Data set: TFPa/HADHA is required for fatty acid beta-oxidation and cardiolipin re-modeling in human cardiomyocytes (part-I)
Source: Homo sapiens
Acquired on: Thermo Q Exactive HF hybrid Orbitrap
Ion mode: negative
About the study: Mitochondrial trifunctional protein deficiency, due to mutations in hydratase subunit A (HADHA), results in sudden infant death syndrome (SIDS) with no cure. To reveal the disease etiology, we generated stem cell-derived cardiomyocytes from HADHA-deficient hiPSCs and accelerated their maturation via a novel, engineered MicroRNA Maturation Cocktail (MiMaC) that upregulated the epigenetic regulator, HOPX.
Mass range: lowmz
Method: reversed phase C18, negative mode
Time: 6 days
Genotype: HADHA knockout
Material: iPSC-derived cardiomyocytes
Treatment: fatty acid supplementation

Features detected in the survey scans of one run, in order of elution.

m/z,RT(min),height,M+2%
592.3647,5.48,2.6e5,-
926.6116,5.48,1.7e5,-
149.1352,5.48,1.5e5,-
628.5158,5.48,1.3e5,-
149.3825,5.48,1.2e5,-
149.1315,5.49,3.0e5,-
791.6299,5.49,2.1e5,-
212.9250,5.49,2.0e5,-
211.2289,5.49,1.9e5,-
145.6277,5.49,1.6e5,-
212.1000,5.49,1.2e5,-
130.0399,5.50,3.2e5,-
912.5963,5.50,1.8e5,-
208.3528,5.50,1.6e5,-
1185.7360,5.50,1.3e5,-
120.0555,5.51,3.2e5,-
215.8984,5.51,1.7e5,-
696.4884,5.51,4.1e5,-
820.5627,5.51,1.5e5,-
282.2520,5.51,1.5e5,-
578.4172,5.51,1.3e5,-
202.9866,5.51,1.3e5,-
786.6116,5.52,3.3e5,-
738.5363,5.52,2.6e5,-
852.6137,5.52,2.5e5,-
179.1311,5.52,2.0e5,-
826.5993,5.52,2.0e5,-
798.5275,5.52,1.9e5,-
580.5322,5.52,1.3e5,-
465.3260,5.53,1.3e5,-
239.0594,5.55,9.0e5,-
313.0786,5.55,8.4e5,14
212.1294,5.55,8.1e5,-
223.0279,5.55,2.9e5,-
139.0059,5.55,2.3e5,-
256.0829,5.55,1.3e5,-
240.0587,5.55,1.3e5,-
870.6239,5.55,7.3e5,-
901.6196,5.55,1.6e5,-
848.5431,5.56,3.7e5,-
762.5418,5.56,3.2e5,-
856.6086,5.56,2.2e5,-
623.4898,5.56,2.1e5,-
191.8912,5.56,1.6e5,-
158.9381,5.56,1.3e5,-
872.6312,5.56,1.2e5,-
191.6349,5.58,6.2e5,-
866.4664,5.58,4.1e5,-
598.4982,5.58,3.9e5,-
842.5912,5.58,3.5e5,-
191.6405,5.58,3.0e5,-
191.8857,5.58,2.6e5,-
625.5169,5.58,8.3e5,-
562.5207,5.58,3.1e5,-
766.1640,5.58,1.6e5,-
829.5375,5.58,1.3e5,-
212.9265,5.60,2.1e5,-
211.2281,5.61,2.2e5,-
215.8961,5.61,1.6e5,-
122.0346,5.61,1.5e5,-
212.0197,5.62,7.5e5,-
434.3383,5.62,1.8e5,-
119.0239,5.62,2.3e5,-
834.5280,5.62,1.8e5,-
843.5957,5.62,1.5e5,-
842.4652,5.62,1.3e5,-
131.0352,5.62,1.2e5,-
762.5698,5.63,4.1e5,-
854.6289,5.63,3.0e5,-
824.5427,5.63,2.2e5,-
107.0238,5.63,2.0e5,-
685.5054,5.63,1.5e5,-
303.2328,5.63,1.5e5,-
780.5570,5.63,1.5e5,-
814.5613,5.63,1.4e5,-
781.5606,5.63,1.2e5,-
185.6351,5.63,1.2e5,-
212.1285,5.64,7.3e5,-
493.3605,5.64,2.0e5,-
806.5914,5.64,1.7e5,-
212.0509,5.64,1.7e5,-
699.5210,5.64,1.7e5,-
838.5607,5.64,1.3e5,-
255.0725,5.64,1.2e5,-
121.0395,5.64,1.9e5,-
157.0509,5.64,1.9e5,-
112.9844,5.64,1.3e5,-
239.0951,5.64,1.2e5,-
712.5301,5.65,1.9e5,-
282.2520,5.65,1.8e5,-
788.5829,5.66,5.9e5,-
832.5490,5.66,3.3e5,-
139.0059,5.66,2.9e5,-
619.4622,5.66,1.8e5,-
136.8906,5.67,2.1e5,-
818.5332,5.67,1.6e5,-
605.4463,5.67,1.4e5,-
850.4714,5.68,4.5e5,-
187.6362,5.68,3.4e5,-
394.2630,5.68,2.8e5,-
156.9800,5.68,2.0e5,-
187.6415,5.68,1.8e5,-
417.3224,5.68,1.7e5,-
187.8871,5.68,1.6e5,-
649.5063,5.68,1.5e5,-
202.9868,5.68,1.4e5,-
297.2436,5.68,1.4e5,-
754.5553,5.68,1.5e5,-
212.1311,5.69,8.5e5,-
135.0347,5.69,1.9e5,-
211.2298,5.69,1.5e5,-
620.5380,5.69,1.4e5,-
105.0446,5.69,1.3e5,-
838.5989,5.69,1.2e5,-
584.5257,5.70,5.1e5,-
148.8855,5.70,2.4e5,-
145.3816,5.70,1.5e5,-
764.5821,5.71,7.8e5,11
598.5444,5.71,7.5e5,-
535.5206,5.71,7.2e5,-
212.1344,5.71,4.5e5,-
852.6134,5.71,4.4e5,-
304.2437,5.71,1.8e5,-
601.5178,5.71,1.3e5,-
441.3950,5.71,2.1e5,-
212.1004,5.71,1.4e5,-
212.0197,5.73,8.2e5,-
856.6084,5.73,6.6e5,20
832.6085,5.73,3.4e5,-
754.5414,5.73,2.1e5,-
814.5987,5.73,1.6e5,-
828.6139,5.75,5.4e5,-
114.9350,5.75,1.9e5,-
780.5667,5.75,1.5e5,-
212.0520,5.76,1.4e5,-
329.1912,5.77,1.4e5,-
159.0664,5.77,1.4e5,-
661.5056,5.78,2.8e5,-
593.3728,5.78,1.8e5,-
122.0348,5.78,1.8e5,-
605.4798,5.78,1.5e5,-
112.9844,5.78,1.4e5,-
473.2825,5.78,1.4e5,-
134.0348,5.79,2.3e5,-
756.5168,5.79,1.4e5,-
882.6242,5.80,1.3e5,-
896.6402,5.80,3.0e5,-
651.5325,5.80,1.5e5,-
145.0508,5.80,1.4e5,-
303.2330,5.80,1.2e5,-
782.5327,5.81,5.2e5,-
854.6291,5.81,4.4e5,-
149.1315,5.81,2.7e5,-
768.5187,5.81,2.4e5,-
830.6286,5.81,2.1e5,-
345.1372,5.81,1.6e5,-
149.1352,5.81,1.5e5,-
591.4635,5.81,1.4e5,-
792.5559,5.82,6.8e5,-
584.5263,5.82,4.2e5,-
152.6354,5.82,2.8e5,-
211.2272,5.82,2.0e5,-
1188.7541,5.82,1.6e5,-
152.6393,5.82,1.6e5,-
601.5166,5.82,1.5e5,-
226.0904,5.83,1.2e5,-
269.2124,5.83,1.3e5,-
616.5266,5.83,1.3e5,-
738.5455,5.84,4.8e5,-
175.1322,5.84,2.4e5,-
635.5377,5.84,2.2e5,-
552.5277,5.84,1.4e5,-
175.1370,5.84,1.4e5,-
134.8935,5.85,9.2e5,-
115.9195,5.85,6.6e5,-
850.4706,5.85,4.5e5,28
101.9325,5.85,3.7e5,-
136.8906,5.85,2.4e5,-
800.4555,5.85,2.3e5,-
311.1688,5.85,2.2e5,-
649.5055,5.85,2.1e5,-
730.5403,5.85,2.1e5,-
593.3727,5.85,2.0e5,-
118.0035,5.85,1.8e5,-
199.1699,5.85,1.3e5,-
159.9746,5.85,4.5e5,-
394.2630,5.85,4.2e5,-
116.9273,5.85,3.9e5,-
139.0059,5.85,3.1e5,-
818.5332,5.85,2.2e5,-
215.8959,5.85,1.5e5,-
677.5327,5.85,1.4e5,-
155.0703,5.85,1.3e5,-
212.0210,5.86,5.5e5,-
187.6362,5.86,5.2e5,-
832.5492,5.86,3.5e5,-
187.6416,5.86,2.9e5,-
187.8871,5.86,2.6e5,-
156.9800,5.86,1.9e5,-
1187.7515,5.86,1.9e5,-
304.2474,5.86,1.7e5,-
187.8923,5.86,1.4e5,-
212.0174,5.87,8.5e5,-
141.0000,5.87,5.7e5,-
325.1841,5.87,2.9e5,-
212.1341,5.88,5.5e5,-
255.0726,5.88,1.3e5,-
389.2907,5.89,1.5e5,-
896.6396,5.91,2.6e5,-
393.2843,5.91,1.8e5,-
369.2412,5.91,1.2e5,-
856.6083,5.91,3.8e5,-
493.3598,5.91,2.4e5,-
661.5060,5.91,1.2e5,-
870.6244,5.92,8.8e5,21
803.6297,5.92,8.6e5,15
703.5483,5.92,4.9e5,-
808.5495,5.92,2.0e5,-
212.1000,5.92,1.6e5,-
595.5426,5.93,9.6e5,5
609.5580,5.93,9.1e5,-
843.6608,5.93,5.5e5,19
612.5318,5.93,2.3e5,-
829.6452,5.93,1.8e5,-
211.2278,5.93,1.7e5,-
212.9263,5.93,1.7e5,-
420.3229,5.93,1.5e5,-
115.0289,5.93,1.2e5,-
585.5138,5.94,1.7e5,-
202.9868,5.95,1.3e5,-
842.5902,5.95,1.2e5,-
888.5962,5.95,2.1e5,-
136.0505,5.95,1.2e5,-
902.6111,5.96,1.7e5,-
331.2675,5.97,2.0e5,-
215.8953,5.98,1.3e5,-
127.0001,5.98,7.8e5,-
114.9350,5.98,1.8e5,-
855.6655,5.99,3.3e5,-
779.5793,5.99,2.4e5,-
914.6118,5.99,1.9e5,-
212.0651,6.00,8.7e5,-
854.6294,6.00,2.0e5,-
739.5494,6.00,1.2e5,-
211.2291,6.01,1.8e5,-
212.9252,6.01,1.7e5,-
738.5457,6.02,2.7e5,-
822.5800,6.02,1.6e5,-
599.4900,6.03,3.6e5,-
764.5605,6.03,3.4e5,-
192.1390,6.03,2.5e5,-
383.1745,6.03,1.9e5,-
928.6281,6.03,1.6e5,-
465.3261,6.03,1.4e5,-
208.3536,6.03,1.4e5,-
606.5473,6.03,1.4e5,-
303.2331,6.03,1.3e5,-
192.1444,6.03,1.3e5,-
578.4175,6.03,1.3e5,-
304.2424,6.03,1.2e5,-
212.1311,6.04,8.5e5,-
316.1040,6.04,3.8e5,-
212.0967,6.04,1.7e5,-
714.5455,6.05,3.3e5,-
577.4151,6.05,2.5e5,-
836.5442,6.05,2.0e5,-
114.9351,6.05,1.9e5,-
585.5139,6.05,1.2e5,-
872.6404,6.06,7.2e5,17
313.0786,6.06,4.7e5,-
223.0279,6.06,3.3e5,-
850.5597,6.06,2.9e5,-
612.5329,6.06,2.4e5,-
286.1116,6.06,2.1e5,-
240.0589,6.06,1.5e5,-
166.0321,6.06,1.5e5,-
241.0562,6.06,1.4e5,-
605.4470,6.06,1.4e5,-
165.0400,6.07,7.2e5,-
304.2462,6.07,1.5e5,-
212.0933,6.07,2.9e5,-
145.0509,6.07,2.2e5,-
212.1281,6.08,5.9e5,-
858.6234,6.10,3.2e5,-
101.9325,6.10,2.3e5,-
786.5296,6.10,1.8e5,-
776.5611,6.11,3.7e5,-
800.5436,6.11,3.5e5,-
146.9649,6.11,2.0e5,-
651.4770,6.11,1.8e5,-
178.0613,6.11,1.5e5,-
856.6448,6.11,2.6e5,-
212.0557,6.12,2.4e5,-
331.2673,6.12,1.5e5,-
568.5314,6.12,1.5e5,-
212.0161,6.13,7.2e5,-
212.1285,6.13,6.6e5,-
171.0666,6.13,1.4e5,-
212.0194,6.14,8.9e5,-
302.0886,6.14,3.0e5,-
212.9250,6.14,1.9e5,-
211.2295,6.14,1.9e5,-
212.0491,6.14,1.2e5,-
834.5653,6.14,3.9e5,-
152.6392,6.15,1.3e5,-
137.0345,6.15,1.2e5,-
134.8935,6.16,6.3e5,-
450.3152,6.16,4.0e5,-
611.4902,6.16,3.3e5,-
156.1393,6.16,2.6e5,-
359.1537,6.16,2.5e5,-
186.1389,6.16,2.4e5,-
152.6354,6.16,2.3e5,-
649.5529,6.16,2.1e5,-
136.8906,6.16,2.1e5,-
619.4620,6.16,2.0e5,-
420.3228,6.16,1.7e5,-
304.2431,6.16,1.6e5,-
722.5236,6.16,1.6e5,-
844.4807,6.16,1.4e5,-
156.1433,6.16,1.4e5,-
625.5060,6.17,6.5e5,-
826.5592,6.17,5.5e5,-
812.5444,6.17,2.6e5,-
820.5490,6.17,2.5e5,-
434.3381,6.17,2.1e5,-
383.1745,6.17,2.0e5,-
188.1402,6.17,2.0e5,-
715.5480,6.17,1.7e5,-
186.1441,6.17,1.4e5,-
817.6169,6.17,1.3e5,-
697.4363,6.17,1.3e5,-
186.3900,6.17,1.2e5,-
212.1318,6.18,8.5e5,-
852.4859,6.18,1.2e5,-
782.5714,6.19,5.1e5,-
772.5782,6.19,3.1e5,-
713.5373,6.19,1.6e5,-
255.0725,6.20,1.6e5,-
115.0753,6.20,1.4e5,-
141.0001,6.21,5.3e5,-
211.2296,6.21,1.9e5,-
212.9247,6.21,1.9e5,-
294.1794,6.21,1.7e5,-
790.5977,6.21,1.4e5,-
339.2001,6.21,1.2e5,-
212.0967,6.21,1.3e5,-
394.2631,6.22,4.9e5,-
820.5884,6.22,2.9e5,-
783.5747,6.22,2.3e5,-
212.9269,6.22,1.9e5,-
605.4471,6.22,1.2e5,-
344.1354,6.23,9.2e5,-
857.6769,6.23,2.6e5,-
279.2329,6.23,2.4e5,-
116.0242,6.23,2.0e5,-
311.1689,6.23,1.8e5,-
844.6077,6.23,1.7e5,-
282.2521,6.23,1.6e5,-
121.0283,6.23,1.4e5,-
127.0001,6.23,9.2e5,-
627.4768,6.23,3.6e5,33
211.2273,6.23,1.8e5,-
208.3510,6.23,1.6e5,-
171.1018,6.23,1.5e5,-
105.0446,6.24,1.2e5,-
804.6156,6.25,1.8e5,-
805.6223,6.25,1.5e5,-
226.0904,6.25,1.4e5,-
650.5738,6.26,5.4e5,-
653.5508,6.26,5.1e5,9
636.5580,6.26,4.9e5,-
139.0059,6.26,4.3e5,-
626.5283,6.26,4.2e5,-
889.7035,6.26,4.2e5,-
156.9800,6.26,2.8e5,-
750.5397,6.26,2.4e5,-
594.3804,6.26,2.0e5,-
160.9729,6.26,1.7e5,-
875.6876,6.26,1.5e5,-
133.0396,6.26,1.2e5,-
119.9458,6.26,1.2e5,-
133.0509,6.27,1.4e5,-
755.5799,6.28,6.3e5,-
116.9273,6.28,6.1e5,-
146.9649,6.28,5.3e5,-
101.9325,6.28,4.4e5,-
662.5739,6.28,2.0e5,-
794.5718,6.29,5.9e5,-
653.4932,6.29,2.5e5,42
1189.7677,6.29,1.9e5,-
159.9780,6.29,1.7e5,-
836.5372,6.29,1.7e5,-
676.5901,6.29,1.6e5,-
102.9307,6.29,1.3e5,-
860.5804,6.30,4.1e5,-
816.6143,6.30,1.2e5,-
830.6294,6.31,2.3e5,-
846.5646,6.31,2.0e5,-
212.9273,6.31,1.7e5,-
